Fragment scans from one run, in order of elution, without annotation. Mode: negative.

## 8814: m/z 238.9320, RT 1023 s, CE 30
big peaks (>30%): 102.9567 | mid-size peaks (10-30%): 164.8952 | small peaks (<10%): 112.9854	115.9375	126.9049	127.0762	154.0632	162.1125	195.1389	222.0525

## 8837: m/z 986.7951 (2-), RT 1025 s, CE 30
big peaks (>30%): 112.9853	173.4833	173.4928	238.9311	306.9178	374.9071	442.8968 | mid-size peaks (10-30%): 357.7595	692.4592	1237.8937

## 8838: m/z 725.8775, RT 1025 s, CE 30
big peaks (>30%): 112.9854	148.8328	148.8420	248.9602	249.9633 | mid-size peaks (10-30%): 148.8162	148.8241	148.8497	148.8581	180.9729

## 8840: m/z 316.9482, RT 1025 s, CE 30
big peaks (>30%): 112.9852

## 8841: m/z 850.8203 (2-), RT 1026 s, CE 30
big peaks (>30%): 173.4889	238.9316	248.9606	306.9187	374.9064 | mid-size peaks (10-30%): 102.9565	112.9851	316.9478	384.9357	442.8954

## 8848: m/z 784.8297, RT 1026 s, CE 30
big peaks (>30%): 104.9535	112.9852	240.9283	248.9608	308.9166 | mid-size peaks (10-30%): 102.8997	102.9565	172.9409	238.9315	297.0592

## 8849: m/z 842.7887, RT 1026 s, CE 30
big peaks (>30%): 112.9856	230.8999	238.9316	240.9291	298.8872 | mid-size peaks (10-30%): 102.9567	104.9541	306.9189	350.3385	408.6530

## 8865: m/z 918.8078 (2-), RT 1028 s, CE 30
big peaks (>30%): 112.9853	173.4882	238.9319	248.9605	306.9187	374.9068	442.8958 | mid-size peaks (10-30%): 316.9485	407.4275	1663.3567

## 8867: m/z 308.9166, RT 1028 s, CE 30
big peaks (>30%): 104.9537 | mid-size peaks (10-30%): 112.9854 | small peaks (<10%): 102.9564	126.9046	209.1553

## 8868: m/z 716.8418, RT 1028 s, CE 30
big peaks (>30%): 104.9537	112.9853	240.9284 | mid-size peaks (10-30%): 102.9564	172.9405	180.9721	238.9313	248.9603	308.9163 | small peaks (<10%): 316.9471

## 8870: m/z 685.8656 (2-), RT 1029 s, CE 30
big peaks (>30%): 112.9855	148.8338	148.8424	173.4885	238.9312	248.9604	306.9185	316.9475 | mid-size peaks (10-30%): 148.8167	148.8250

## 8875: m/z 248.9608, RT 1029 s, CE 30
big peaks (>30%): 112.9854

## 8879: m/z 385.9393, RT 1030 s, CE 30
big peaks (>30%): 112.9854	113.9889 | small peaks (<10%): 114.9773	152.1724	155.0574	158.8382	178.8536	227.1782	340.9702	366.1003

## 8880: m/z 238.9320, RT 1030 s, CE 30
big peaks (>30%): 102.9566 | mid-size peaks (10-30%): 164.8953 | small peaks (<10%): 92.8573	112.9850	148.0853	161.1794	195.1388	199.1484	209.0917

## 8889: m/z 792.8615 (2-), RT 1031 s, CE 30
big peaks (>30%): 112.9854	248.9604	316.9476 | mid-size peaks (10-30%): 173.4866	180.9730	384.9347 | small peaks (<10%): 129.4144	254.2056	452.9222	595.1672

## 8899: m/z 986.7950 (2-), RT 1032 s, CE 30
big peaks (>30%): 173.4887	306.9188	374.9065 | mid-size peaks (10-30%): 248.9606	316.9482	407.1340	407.1604	442.8953	450.3372	1645.7623

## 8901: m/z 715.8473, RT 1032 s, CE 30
big peaks (>30%): 102.9566	112.9855	238.9313	239.9352	248.9601	306.9184 | mid-size peaks (10-30%): 170.9440	180.9722	275.8440	432.4238

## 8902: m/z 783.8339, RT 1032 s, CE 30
big peaks (>30%): 102.9565	112.9854	148.8133	148.8216	148.8298	148.8386	148.8463	180.9730	238.9320	248.9607

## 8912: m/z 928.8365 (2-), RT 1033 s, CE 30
big peaks (>30%): 112.9852	173.4850	248.9600	316.9479	384.9351 | mid-size peaks (10-30%): 180.9730	277.4810	314.5549	408.9386	452.9219

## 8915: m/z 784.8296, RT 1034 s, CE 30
big peaks (>30%): 104.9534	112.9852	240.9281	248.9606	308.9159 | mid-size peaks (10-30%): 102.9566	180.9726	238.9314	306.9185	409.4706

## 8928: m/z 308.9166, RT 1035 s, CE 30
big peaks (>30%): 104.9537 | mid-size peaks (10-30%): 112.9854 | small peaks (<10%): 102.9564	126.9048

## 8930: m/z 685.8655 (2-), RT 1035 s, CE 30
big peaks (>30%): 112.9854	173.4879	248.9603	306.9184 | mid-size peaks (10-30%): 102.9564	180.9723	238.9315	316.9476	374.9068 | small peaks (<10%): 489.5520

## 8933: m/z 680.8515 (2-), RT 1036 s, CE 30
big peaks (>30%): 102.9567	112.9854	173.4895	180.9734	238.9323	248.9609	306.9203 | mid-size peaks (10-30%): 296.8910	364.8791	1256.0797

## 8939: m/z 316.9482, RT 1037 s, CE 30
big peaks (>30%): 112.9852

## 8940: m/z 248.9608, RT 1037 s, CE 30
big peaks (>30%): 112.9853

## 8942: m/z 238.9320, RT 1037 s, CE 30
big peaks (>30%): 102.9566 | mid-size peaks (10-30%): 164.8952 | small peaks (<10%): 112.9850	154.0631	163.8378	163.8873	171.0645	195.1385

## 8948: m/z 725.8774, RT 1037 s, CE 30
big peaks (>30%): 112.9854	248.9604 | mid-size peaks (10-30%): 113.9885	180.9728	249.9636	316.9474	343.1373	409.3963	564.2953	666.7950

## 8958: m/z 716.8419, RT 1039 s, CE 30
big peaks (>30%): 104.9538	112.9853	240.9283	248.9602	308.9162 | mid-size peaks (10-30%): 172.9409	180.9726	238.9316 | small peaks (<10%): 102.9565	316.9467

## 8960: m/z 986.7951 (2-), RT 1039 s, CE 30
big peaks (>30%): 173.4908	238.9316	306.9189	374.9065 | mid-size peaks (10-30%): 102.9567	112.9854	173.4815	248.9608	316.9470	442.8927

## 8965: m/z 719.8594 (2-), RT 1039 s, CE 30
big peaks (>30%): 112.9854	173.4908	248.9604	306.9189	316.9479	374.9065 | mid-size peaks (10-30%): 102.9565	173.4816	238.9313	442.8952

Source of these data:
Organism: Helicoverpa armigera
MS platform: Thermo Fusion Tribrid Orbitrap
Study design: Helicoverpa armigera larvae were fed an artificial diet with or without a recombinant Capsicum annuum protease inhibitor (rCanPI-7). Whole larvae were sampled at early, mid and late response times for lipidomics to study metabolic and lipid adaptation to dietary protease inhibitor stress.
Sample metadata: time: early response (0.5-6 h); method: negative mode; medium: artificial diet; treatment: artificial diet with rCanPI-7 protease inhibitor; material: whole larvae
Project: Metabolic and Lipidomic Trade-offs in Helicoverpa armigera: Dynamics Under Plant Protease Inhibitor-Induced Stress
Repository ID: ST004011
